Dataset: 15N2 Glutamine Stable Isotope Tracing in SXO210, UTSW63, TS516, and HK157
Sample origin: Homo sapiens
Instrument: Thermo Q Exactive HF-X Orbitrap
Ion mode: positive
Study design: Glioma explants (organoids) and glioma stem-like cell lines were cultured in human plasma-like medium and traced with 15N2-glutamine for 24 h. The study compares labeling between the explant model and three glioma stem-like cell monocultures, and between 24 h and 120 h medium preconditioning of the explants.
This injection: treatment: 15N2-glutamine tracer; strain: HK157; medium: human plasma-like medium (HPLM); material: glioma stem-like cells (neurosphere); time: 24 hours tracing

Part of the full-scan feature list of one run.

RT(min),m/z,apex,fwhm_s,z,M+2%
11.61,134.117,2.8e4,100,-,-
11.61,118.110,2.4e4,137,-,-
11.61,313.112,2.3e4,13,-,-
11.61,477.872,2.1e4,22,-,-
11.61,344.891,2.1e4,11,-,-
11.63,369.248,3.8e4,19,-,-
11.63,120.065,2.8e4,40,-,-
11.63,303.902,2.6e4,42,-,-
11.63,89.086,2.3e4,98,-,-
11.63,319.876,2.3e4,16,-,-
11.63,476.795,2.3e4,32,-,-
11.63,172.115,2.2e4,13,-,-
11.65,252.048,3.1e4,22,-,-
11.65,625.002,2.4e4,9,-,-
11.65,180.044,2.4e4,15,-,-
11.65,122.073,2.3e4,16,-,-
11.67,405.008,7.1e4,13,-,-
11.67,406.004,6.1e4,9,-,-
11.67,117.065,4.7e4,14,-,-
11.67,604.018,3.9e4,8,-,-
11.67,76.076,3.1e4,19,-,-
11.67,80.954,3.0e4,47,-,-
11.67,213.123,2.6e4,7,-,-
11.67,625.999,2.5e4,14,-,-
11.67,300.859,2.4e4,64,-,-
11.67,357.248,2.3e4,22,-,-
11.67,337.886,2.1e4,12,-,-
11.69,97.028,4.8e4,15,-,-
11.69,311.133,3.7e4,32,-,-
11.69,118.065,3.4e4,37,-,-
11.69,603.021,3.3e4,12,-,-
11.69,185.128,3.2e4,22,-,-
11.69,236.997,2.9e4,8,-,-
11.69,178.986,2.4e4,26,-,-
11.69,526.987,2.4e4,7,-,-
11.69,236.899,2.4e4,19,-,-
11.69,338.907,2.3e4,20,-,-
11.69,156.990,2.1e4,12,-,-
11.71,276.195,3.4e4,5,-,-
11.71,195.122,3.0e4,68,-,-
